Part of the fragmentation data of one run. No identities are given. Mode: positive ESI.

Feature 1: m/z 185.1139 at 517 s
+++ over 33%: 100.9529, 116.9704, 126.9673, 130.9609, 154.0698, 154.8465, 155.0648, 157.1110, 167.0706, 168.0703, 169.0737, 171.0975, 172.0961
++ 8 to 33%: 160.1189

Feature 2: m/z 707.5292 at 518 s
+++ over 33%: 122.0968, 474.3107
++ 8 to 33%: 123.0975, 129.9871, 265.9557, 418.2379, 454.2909, 473.2388, 587.4296, 587.4720, 664.3265, 704.4341, 705.4393, 705.4841

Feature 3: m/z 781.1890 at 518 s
+++ over 33%: 122.0999, 207.2130, 223.0666, 228.0476, 287.0011, 300.0659, 357.0630, 366.2374, 454.9444, 527.3199, 680.4846, 755.2540, 778.1570, 781.1949

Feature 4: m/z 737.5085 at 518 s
+++ over 33%: 109.0748, 117.0929, 150.1283, 226.9548, 429.2814, 443.2445, 554.3439, 647.6166, 699.4457, 700.4752, 712.4491, 735.4527, 735.4745, 735.5275

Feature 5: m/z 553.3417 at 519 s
+++ over 33%: 441.2151, 497.2733, 498.2799
++ 8 to 33%: 109.0990, 136.9983, 214.1662, 291.1105, 365.7270, 381.2191, 385.1360, 442.2104, 499.2782, 551.4188, 551.6204

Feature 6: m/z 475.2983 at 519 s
+++ over 33%: 251.0463, 252.0476, 307.1103
++ 8 to 33%: 159.0976, 177.0154, 186.1250, 215.0205, 229.9720, 231.2111, 253.0517, 308.1120, 325.1287, 429.2811, 473.3400

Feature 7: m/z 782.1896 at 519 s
+++ over 33%: 122.0977
++ 8 to 33%: 149.0564, 173.1023, 212.9998, 250.1514, 444.8505, 495.2610, 512.6605, 643.4039, 647.3680, 648.0670, 774.4466, 779.5018, 780.5200

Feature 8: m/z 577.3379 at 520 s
+++ over 33%: 240.9591, 242.9550, 409.1425, 574.3915, 575.3739, 577.3333
++ 8 to 33%: 147.0898, 159.1001, 190.9456, 196.9505, 251.0358, 411.1456, 445.4132, 575.4355

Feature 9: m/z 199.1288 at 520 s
+++ over 33%: 102.0917, 115.0579, 129.0702, 130.0670, 140.0576, 183.0947
++ 8 to 33%: 128.0525, 155.0655, 157.0856, 158.0850, 169.0762, 170.0769, 182.0926, 184.0972

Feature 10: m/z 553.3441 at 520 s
+++ over 33%: 441.2202, 497.2785, 498.2863
++ 8 to 33%: 97.1028, 142.0220, 151.8298, 301.2873, 328.0858, 342.1562, 500.3139, 550.3497, 550.6112, 551.3519, 551.6362

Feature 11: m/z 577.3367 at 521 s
+++ over 33%: 168.9404, 222.9458, 240.9580, 241.9617, 409.1429, 411.1429, 575.4047, 577.3419
++ 8 to 33%: 122.1032, 140.9378, 170.9334, 242.9567, 312.1904, 332.2048

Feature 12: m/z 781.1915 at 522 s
+++ over 33%: 207.0294, 268.9930, 781.1876
++ 8 to 33%: 115.0752, 122.0968, 224.0654, 283.0485, 301.0560, 355.0622, 356.0648, 357.0603, 358.0823, 409.2664, 579.3053

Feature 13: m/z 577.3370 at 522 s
+++ over 33%: 188.9422, 240.9585, 242.9591, 409.1462, 575.4103, 577.3352
++ 8 to 33%: 92.8935, 108.9212, 133.1037, 137.1058, 168.9381, 170.9346, 241.9630, 411.1420

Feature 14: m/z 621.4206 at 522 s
+++ over 33%: 240.9585, 242.9573, 411.1425, 577.3309, 621.4167
++ 8 to 33%: 168.9390, 170.9397, 188.9451, 241.9604, 243.9552, 409.1441, 578.3399, 579.3370, 619.4160

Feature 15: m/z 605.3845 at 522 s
+++ over 33%: 537.3932, 538.3959
++ 8 to 33%: 155.1834, 157.8002, 225.0402, 311.2979, 439.2440, 519.3390, 539.3842, 564.4557, 578.6636, 594.3816, 602.4474, 603.4164

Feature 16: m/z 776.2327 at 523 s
+++ over 33%: 285.0104, 299.0638, 355.0682, 356.0753, 359.0322
++ 8 to 33%: 149.0433, 167.0516, 207.0385, 223.0668, 225.0415, 266.9994, 281.0506, 341.0206, 357.0721

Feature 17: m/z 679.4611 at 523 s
+++ over 33%: 677.4402, 679.4590
++ 8 to 33%: 122.1011, 172.1142, 175.1064, 214.1142, 445.2754, 511.2834, 553.3608, 660.7559, 676.9697, 677.4576, 677.4682, 677.7416

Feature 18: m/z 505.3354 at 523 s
+++ over 33%: 505.3335
++ 8 to 33%: 121.1069, 231.2085, 259.0650, 293.1282, 310.2664, 377.3050, 433.3367, 464.2707, 465.3191, 491.1177, 503.3202, 503.3461, 503.4319

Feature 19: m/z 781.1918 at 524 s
+++ over 33%: 122.0955, 265.9642, 285.0143, 286.0145, 299.0581, 300.0864, 355.0717, 356.0712, 570.0493, 778.4800, 779.4653, 779.5286, 779.5776, 781.1851

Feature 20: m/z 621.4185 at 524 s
+++ over 33%: 240.9601, 242.9587, 577.3388, 621.4163
++ 8 to 33%: 168.9370, 170.9376, 222.9488, 224.9429, 409.1491, 410.1469, 411.1427, 578.3369, 579.3338, 580.3361

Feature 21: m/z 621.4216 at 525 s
+++ over 33%: 240.9602, 242.9555, 410.1490, 577.3306, 579.3370, 621.4178
++ 8 to 33%: 198.9420, 340.3568, 409.1455, 411.1483, 412.1454, 578.3351, 618.4238, 619.4060

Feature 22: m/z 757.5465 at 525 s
+++ over 33%: 108.0857, 117.0866, 223.0799, 241.1796, 242.1210, 272.2080, 351.2279, 430.0781, 433.3408, 435.2903, 482.8125, 718.8016, 754.4914, 755.5040

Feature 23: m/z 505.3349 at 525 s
+++ over 33%: 505.3370
++ 8 to 33%: 108.0815, 128.1473, 149.1369, 151.1407, 205.1071, 239.2393, 239.9756, 323.1800, 407.1822, 465.3584, 469.1005, 474.2963, 503.2956

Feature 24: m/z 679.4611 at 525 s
+++ over 33%: 679.4584
++ 8 to 33%: 123.1126, 147.0805, 162.1348, 227.2250, 229.1221, 245.1304, 287.1481, 383.1418, 495.2459, 537.3799, 676.4578, 676.7056, 677.4492

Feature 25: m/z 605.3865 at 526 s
+++ over 33%: 537.3915
++ 8 to 33%: 95.0913, 164.0717, 185.1464, 282.1449, 299.2388, 308.9671, 347.1703, 433.3532, 537.0788, 563.4537, 602.5685, 603.4113, 603.5533

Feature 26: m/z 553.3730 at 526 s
+++ over 33%: 109.1040, 111.0460, 163.1577, 170.0914, 184.1295, 267.0054, 313.1852, 431.3048, 497.2677, 509.3594, 534.5019, 550.6204, 551.3497, 551.5555

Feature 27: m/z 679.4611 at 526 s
+++ over 33%: 679.4606
++ 8 to 33%: 108.0795, 122.0615, 177.1163, 231.2025, 422.2961, 447.3567, 495.2680, 511.2563, 555.4462, 567.3263, 658.2513, 677.4488, 677.4838

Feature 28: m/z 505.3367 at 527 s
+++ over 33%: 505.3344
++ 8 to 33%: 107.0844, 151.1488, 178.0818, 243.1277, 282.2853, 292.1953, 293.1998, 348.1760, 421.3804, 502.4138, 503.3160, 503.3354, 503.4336

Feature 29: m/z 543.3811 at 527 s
+++ over 33%: 101.0609, 149.1320, 223.9875, 277.2884, 290.2762, 298.1312, 311.1785, 331.3348, 511.3239, 526.3976, 540.3976, 541.3976, 541.4341
++ 8 to 33%: 161.0267

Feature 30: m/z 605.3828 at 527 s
+++ over 33%: 537.3951, 538.4026
++ 8 to 33%: 111.1173, 153.0979, 239.1316, 247.0098, 249.1949, 276.9868, 385.1820, 489.8835, 539.9083, 601.3357, 603.4088, 603.5237

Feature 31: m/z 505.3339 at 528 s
+++ over 33%: 109.1083, 505.3352
++ 8 to 33%: 127.0390, 131.0475, 160.1164, 201.1276, 205.1029, 289.3109, 301.1667, 326.1424, 470.2612, 502.3748, 503.2733, 503.3128

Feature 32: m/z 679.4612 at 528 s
+++ over 33%: 679.4605
++ 8 to 33%: 109.0729, 125.1350, 162.0133, 163.1502, 233.1466, 273.2205, 439.2053, 538.4070, 567.3181, 568.3308, 676.4629, 677.2137, 677.4617

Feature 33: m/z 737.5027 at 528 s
+++ over 33%: 737.5020
++ 8 to 33%: 110.1189, 115.0539, 158.9600, 205.0973, 256.2156, 271.1879, 271.2141, 283.1490, 342.2780, 497.2770, 699.4387, 701.5646, 735.4823

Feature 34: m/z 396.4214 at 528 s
+++ over 33%: 224.1485, 340.3542, 396.4214
++ 8 to 33%: 122.0946, 125.9914, 130.1616, 186.1254, 209.1229, 212.1067, 213.1108, 271.2371, 325.1296, 359.7162, 378.2066

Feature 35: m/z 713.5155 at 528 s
+++ over 33%: 713.5156
++ 8 to 33%: 125.0593, 130.1627, 231.1815, 345.1857, 434.3776, 537.3721, 537.4111, 538.3745, 645.3810, 669.4140, 679.5049, 682.7930, 710.7833

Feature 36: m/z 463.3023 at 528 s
+++ over 33%: 463.3024
++ 8 to 33%: 97.0087, 120.0753, 120.0906, 140.0509, 159.0829, 179.0074, 206.1918, 243.8360, 277.1064, 343.1107, 392.2179, 431.7723, 447.4034

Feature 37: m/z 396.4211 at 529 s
+++ over 33%: 396.4170
++ 8 to 33%: 113.0263, 120.0819, 130.1577, 158.1530, 173.1185, 180.2157, 207.1532, 236.8995, 257.2009, 284.3037, 335.1063, 340.3567, 341.3631

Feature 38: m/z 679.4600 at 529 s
+++ over 33%: 679.4568
++ 8 to 33%: 102.0920, 123.0395, 235.9967, 289.2499, 298.2174, 390.2377, 425.2627, 531.5890, 642.4265, 675.4434, 676.4714, 677.4208, 677.4628

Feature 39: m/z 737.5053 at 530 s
+++ over 33%: 537.3960, 737.5038
++ 8 to 33%: 101.0609, 127.9537, 140.8576, 222.1260, 482.3101, 532.0342, 577.3577, 654.4226, 719.8698, 734.8671, 735.4650, 735.6010

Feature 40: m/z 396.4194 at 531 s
+++ over 33%: 396.4209
++ 8 to 33%: 98.0957, 122.1033, 128.1090, 131.1636, 241.9189, 284.2954, 340.3560
+ up to 8%: 130.1580, 132.0838, 157.1015, 158.9598, 184.1133, 324.3295

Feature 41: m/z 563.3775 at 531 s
+++ over 33%: 561.3886, 563.3745
++ 8 to 33%: 107.0859, 147.1167, 196.1234, 208.1252, 294.1718, 312.6653, 347.1962, 386.8361, 539.8528, 543.6607, 560.4072, 561.8768

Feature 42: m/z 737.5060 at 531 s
+++ over 33%: 737.4996
++ 8 to 33%: 117.0909, 156.1096, 171.0948, 222.1178, 226.9611, 284.7820, 332.2158, 413.3217, 496.4336, 583.8795, 605.4081, 734.5171, 735.4865

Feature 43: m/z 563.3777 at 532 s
+++ over 33%: 563.3766
++ 8 to 33%: 122.0989, 124.1239, 207.1187, 227.9457, 294.2232, 310.3167, 331.2046, 410.3330, 412.9942, 519.3029, 560.4391, 560.5381, 561.4998

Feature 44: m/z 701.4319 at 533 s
+++ over 33%: 645.3634
++ 8 to 33%: 228.1539, 341.0087, 355.0692, 384.1477, 402.2495, 479.9655, 496.3097, 619.1583, 621.2103, 646.3725, 676.3694, 682.0856, 701.4341

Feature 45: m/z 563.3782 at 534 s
+++ over 33%: 563.3730
++ 8 to 33%: 107.9679, 122.0969, 226.9416, 302.1625, 303.1320, 318.2191, 389.2282, 417.1874, 515.3154, 518.1113, 528.7252, 561.4015, 561.8557

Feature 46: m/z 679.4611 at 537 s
+++ over 33%: 383.1348, 439.2041, 440.2173, 495.2632, 551.3254, 607.3864, 663.4446, 679.4584
++ 8 to 33%: 142.9747, 363.1740, 494.9666, 497.2566, 608.3961, 677.4644

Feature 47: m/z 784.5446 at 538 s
+++ over 33%: 122.0975
++ 8 to 33%: 107.0737, 123.0939, 124.0870, 495.2651, 607.3934
+ up to 8%: 226.9552, 327.0784, 383.1375, 439.1998, 496.2672, 551.3319, 552.3196, 663.4569

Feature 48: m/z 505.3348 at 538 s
+++ over 33%: 505.3325
++ 8 to 33%: 173.1289, 184.8924, 184.9677, 353.3163, 366.1047, 435.2157, 443.2745, 457.3467, 460.6813, 467.3366, 503.2845, 503.3242, 503.4317

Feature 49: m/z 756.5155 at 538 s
+++ over 33%: 94.0647, 685.4308, 686.4362
++ 8 to 33%: 58.9119, 296.0833, 423.2598, 426.7538, 578.3718, 667.8043, 687.4498, 712.4342, 713.4067, 750.8475, 753.8172

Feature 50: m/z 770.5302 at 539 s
+++ over 33%: 108.0817, 109.0791
++ 8 to 33%: 158.9633, 190.9132, 226.9509, 265.9617, 408.7466, 495.2696, 496.2736, 551.3162, 685.4309, 686.4415, 727.3885, 753.0096

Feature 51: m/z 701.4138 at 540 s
+++ over 33%: 158.9621, 175.9584, 203.0716, 226.9539, 227.2164, 323.3272, 369.2039, 370.2831, 452.9102, 648.3986, 698.4459, 699.0740, 699.4811, 701.4210

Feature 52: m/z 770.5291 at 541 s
+++ over 33%: 108.0815
++ 8 to 33%: 107.0710, 109.0804, 158.9647, 226.9506
+ up to 8%: 46.9666, 108.0499, 163.1181, 175.9687, 178.9993, 352.2134, 372.2499, 607.3914, 750.4983

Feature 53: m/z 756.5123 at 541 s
+++ over 33%: 94.0658, 685.4329, 686.4379
++ 8 to 33%: 47.9786, 95.0715, 230.9302, 425.2625, 513.0085, 553.3972, 685.5098, 686.4990, 686.6830, 687.4422, 753.1833

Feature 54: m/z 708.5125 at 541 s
+++ over 33%: 439.2083, 495.2627, 551.3347, 607.3842
++ 8 to 33%: 329.8621, 383.1362, 439.0940, 496.2759, 552.3298, 557.7001, 664.4437, 688.4622, 688.4704, 706.4449

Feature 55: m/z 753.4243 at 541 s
+++ over 33%: 685.4334, 686.4373
++ 8 to 33%: 94.0672, 226.9570, 546.6768, 687.4455
+ up to 8%: 243.9508, 280.7693, 313.1759, 385.2680, 499.2581, 663.4703, 687.1859, 692.4018

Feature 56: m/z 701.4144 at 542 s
+++ over 33%: 158.9703, 226.9510, 698.2006, 698.4826, 698.9805, 699.4735, 701.4104
++ 8 to 33%: 219.0940, 226.9105, 271.1980, 325.8839, 340.1239, 439.1822, 588.3181

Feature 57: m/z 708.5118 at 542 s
+++ over 33%: 383.1411, 439.2060, 495.2677, 551.3231, 552.3396, 607.3875, 663.4442
++ 8 to 33%: 440.2037, 472.7682, 608.3845, 619.3868, 664.4581, 705.7043, 706.5479

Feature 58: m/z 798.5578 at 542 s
+++ over 33%: 136.1134
++ 8 to 33%: 134.0984, 135.0988, 137.1084, 138.0910, 795.5563, 796.5592
+ up to 8%: 122.0900, 132.0635, 137.0733, 607.3758, 643.7797, 685.4098, 796.7682

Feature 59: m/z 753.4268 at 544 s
+++ over 33%: 685.4358, 686.4388
++ 8 to 33%: 94.0673, 226.9480, 495.2665, 687.4344
+ up to 8%: 402.3978, 497.1177, 607.1539, 650.4543, 695.3399, 709.3788, 711.3766, 750.4886

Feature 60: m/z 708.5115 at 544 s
+++ over 33%: 383.1433, 439.2043, 440.2039, 495.2668, 551.3276, 552.3287, 607.3854, 608.3979
++ 8 to 33%: 496.2707, 629.4381, 663.4468, 664.4488, 687.4715, 705.5024

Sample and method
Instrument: maXis
Run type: standard
Dose: 10 µM
Extract: methanol
Title: NIH Pharmacologically Active Library
MassIVE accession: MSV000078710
